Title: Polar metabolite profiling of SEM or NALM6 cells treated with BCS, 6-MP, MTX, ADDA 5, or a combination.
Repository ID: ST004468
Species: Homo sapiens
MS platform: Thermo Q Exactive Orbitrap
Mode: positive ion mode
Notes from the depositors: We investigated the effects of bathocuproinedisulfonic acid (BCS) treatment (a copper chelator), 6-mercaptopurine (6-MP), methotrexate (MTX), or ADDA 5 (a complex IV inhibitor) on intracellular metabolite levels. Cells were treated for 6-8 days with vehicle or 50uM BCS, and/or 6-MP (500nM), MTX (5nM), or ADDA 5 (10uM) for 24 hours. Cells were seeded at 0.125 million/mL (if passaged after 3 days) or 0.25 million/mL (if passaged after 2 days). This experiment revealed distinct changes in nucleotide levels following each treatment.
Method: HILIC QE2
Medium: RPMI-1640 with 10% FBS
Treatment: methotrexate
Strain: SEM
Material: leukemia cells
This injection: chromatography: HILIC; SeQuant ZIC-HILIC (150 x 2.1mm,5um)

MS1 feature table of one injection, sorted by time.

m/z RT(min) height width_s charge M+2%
127.087 5.40 8.2e5 6 - -
131.082 5.40 7.1e5 6 - -
170.092 5.40 7.0e5 9 - -
102.066 5.40 6.4e5 6 - -
367.005 5.40 5.7e5 16 - -
267.043 5.40 5.4e5 6 - -
336.023 5.40 4.9e5 23 - -
100.050 5.40 3.7e5 9 - -
101.107 5.40 2.7e5 23 - -
307.049 5.40 2.4e5 49 - -
321.065 5.40 2.3e5 29 - -
348.994 5.40 2.3e5 26 - -
98.060 5.40 2.1e5 13 - -
224.114 5.40 2.0e5 14 - -
213.098 5.40 1.8e5 12 - -
116.071 5.40 1.7e5 65 - -
209.092 5.40 1.6e5 12 - -
133.061 5.40 1.6e5 9 - -
346.979 5.40 1.6e5 40 - -
261.108 5.40 1.5e5 20 - -
168.011 5.42 1.3e6 94 - -
337.031 5.42 1.2e6 65 1 -
364.989 5.42 9.3e5 36 1 -
319.020 5.42 7.5e5 23 - -
124.051 5.42 5.5e5 10 - -
351.010 5.42 5.1e5 9 - -
125.093 5.42 3.0e5 43 - -
175.071 5.42 1.9e5 42 - -
100.076 5.42 1.6e5 13 - -
139.074 5.45 1.5e6 9 - -
124.091 5.45 1.4e6 6 - -
100.063 5.45 1.3e6 7 - -
82.053 5.45 1.1e6 7 - -
97.063 5.45 6.7e5 23 - -
99.068 5.45 5.1e5 6 - -
130.159 5.47 4.8e5 22 - -
104.071 5.49 8.6e5 23 - -
188.055 5.49 2.7e5 25 - -
92.110 5.52 1.8e6 14 - -
377.984 5.52 2.3e5 33 - -
380.984 5.52 1.9e5 32 - -
422.011 5.52 1.8e5 33 - -
401.985 5.52 1.6e5 17 - -
495.027 5.54 1.9e5 35 - -
124.082 5.57 1.5e6 30 - -
111.067 5.57 1.0e6 7 - -
76.039 5.57 6.6e5 7 - -
99.068 5.57 5.3e5 7 - -
482.051 5.59 7.1e5 45 - -
287.015 5.59 5.5e5 17 - -
72.068 5.59 4.7e5 19 - -
455.032 5.59 3.1e5 25 - -
395.994 5.59 2.1e5 52 - -
479.032 5.62 9.4e5 26 1 -
181.991 5.62 4.8e5 54 - -
362.973 5.62 2.9e5 28 - -
437.021 5.62 2.9e5 19 - -
424.026 5.62 2.4e5 35 - -
300.064 5.62 2.0e5 55 - -
453.025 5.62 1.9e5 13 - -
127.061 5.64 1.5e6 7 - -
211.071 5.64 2.6e5 30 - -
204.123 5.66 9.4e5 20 - -
413.976 5.66 5.4e5 54 - -
275.123 5.66 4.4e5 22 - -
89.997 5.66 4.0e5 62 - -
264.108 5.66 1.8e5 22 - -
124.051 5.69 3.9e5 22 - -
380.964 5.69 2.8e5 43 - -
414.034 5.71 4.8e5 61 - -
209.056 5.71 3.8e5 33 - -
243.023 5.71 3.4e5 26 - -
133.079 5.71 2.0e5 142 - -
135.080 5.71 1.7e5 16 - -
316.041 5.74 1.0e6 32 - -
184.006 5.74 3.8e5 45 - -
285.108 5.74 2.4e5 64 - -
140.034 5.74 2.3e5 39 - -
158.045 5.76 1.1e6 22 - -
813.974 5.76 2.7e5 22 - -
494.044 5.76 1.8e5 58 - -
176.082 5.76 1.6e5 25 - -
118.086 5.78 1.3e6 14 - -
332.097 5.78 6.9e5 16 - -
227.048 5.78 3.5e5 23 - -
82.053 5.81 1.5e6 12 - -
98.048 5.81 9.9e5 12 - -
353.116 5.81 8.5e5 12 - -
149.095 5.81 4.8e5 13 - -
98.068 5.81 4.3e5 22 - -
271.038 5.81 3.9e5 32 - -
179.027 5.81 2.4e5 95 - -
338.098 5.81 2.4e5 16 - -
108.044 5.81 2.2e5 48 - -
286.055 5.81 2.0e5 20 - -
126.087 5.81 1.7e5 29 - -
215.066 5.83 6.9e5 28 - -
246.061 5.83 3.9e5 15 - -
341.098 5.93 3.7e5 23 - -
413.082 5.93 3.4e5 15 - -
384.085 5.93 2.7e5 20 - -
135.080 5.93 2.0e5 64 - -
444.124 5.93 1.8e5 12 - -
323.087 5.93 1.7e5 19 - -
111.067 5.95 1.7e6 7 - -
100.063 5.95 1.7e6 7 - -
138.066 5.95 1.5e6 32 - -
124.082 5.95 1.5e6 29 - -
112.051 5.95 1.2e6 42 - -
245.065 5.95 1.1e6 17 - -
107.060 5.95 1.0e6 7 - -
197.103 5.95 7.2e5 47 - -
208.119 5.95 6.7e5 22 - -
124.093 5.95 6.6e5 68 - -
399.103 5.95 4.9e5 19 - -
72.068 5.95 4.9e5 37 - -
219.135 5.95 4.1e5 48 - -
108.056 5.95 3.9e5 20 - -
185.103 5.95 3.8e5 20 - -
121.064 5.95 3.8e5 44 - -
206.140 5.95 3.7e5 12 - -
385.087 5.95 3.5e5 17 - -
454.054 5.95 3.4e5 10 - -
124.123 5.95 3.3e5 20 - -
136.051 5.95 3.2e5 22 - -
164.101 5.95 2.9e5 50 - -
243.135 5.95 2.7e5 34 - -
224.114 5.95 2.3e5 22 - -
191.129 5.95 2.2e5 42 - -
80.049 5.95 2.1e5 44 - -
71.060 5.95 2.0e5 25 - -
140.017 5.95 1.9e5 20 - -
329.061 5.95 1.7e5 13 - -
165.114 5.98 1.8e6 32 - -
139.098 5.98 1.8e6 22 - -
101.035 5.98 1.5e6 7 - -
192.124 5.98 1.4e6 22 - -
190.109 5.98 1.3e6 25 - -
155.093 5.98 1.2e6 20 - -
181.108 5.98 1.1e6 22 - -
126.066 5.98 1.1e6 22 - -
128.082 5.98 9.8e5 22 - -
109.076 5.98 8.9e5 13 - -
117.066 5.98 8.5e5 10 - -
165.077 5.98 8.0e5 44 - -
150.103 5.98 7.7e5 67 - -
177.114 5.98 6.8e5 22 - -
183.088 5.98 6.4e5 44 - -
164.093 5.98 6.4e5 22 - -
176.093 5.98 6.2e5 44 - -
194.104 5.98 5.6e5 22 - -
193.108 5.98 5.6e5 20 - -
180.124 5.98 5.2e5 20 - -
123.067 5.98 5.1e5 23 - -
206.104 5.98 4.8e5 12 - -
142.061 5.98 3.7e5 22 - -
217.119 5.98 3.6e5 25 - -
199.119 5.98 3.2e5 31 - -
179.129 5.98 3.1e5 22 - -
86.073 5.98 2.9e5 19 - -
210.135 5.98 2.9e5 31 - -
232.119 5.98 2.8e5 12 - -
209.103 5.98 2.7e5 15 - -
195.124 5.98 2.6e5 23 - -
247.130 5.98 2.4e5 40 - -
233.114 5.98 2.3e5 48 - -
70.065 5.98 2.2e5 10 - -
190.050 5.98 2.2e5 159 - -
236.114 5.98 2.1e5 54 - -
227.103 5.98 2.0e5 29 - -
211.054 5.98 2.0e5 28 - -
141.114 5.98 2.0e5 44 - -
169.072 5.98 1.8e5 26 - -
221.103 5.98 1.8e5 26 - -
216.124 5.98 1.7e5 19 - -
136.112 5.98 1.5e5 31 - -
263.076 6.00 1.3e6 19 1 -
439.063 6.00 8.6e5 26 - -
207.076 6.00 7.7e5 16 - -
97.064 6.00 6.4e5 19 - -
315.118 6.00 5.2e5 17 - -
269.076 6.00 4.9e5 25 - -
124.064 6.00 4.5e5 10 - -
788.614 6.00 4.3e5 19 - -
369.092 6.00 3.1e5 31 - -
119.090 6.00 3.0e5 16 - -
302.052 6.00 2.5e5 22 - -
127.098 6.00 2.3e5 105 - -
761.586 6.00 2.2e5 12 - -
304.066 6.00 2.0e5 22 - -
172.072 6.00 2.0e5 45 - -
325.103 6.00 2.0e5 42 - -
296.123 6.00 1.9e5 50 - -
459.070 6.00 1.8e5 17 - -
365.091 6.00 1.7e5 12 - -
238.082 6.00 1.6e5 85 - -
138.116 6.03 4.9e5 20 - -
162.076 6.03 2.2e5 18 - -
244.190 6.03 2.2e5 15 - -
296.097 6.03 1.8e5 13 - -
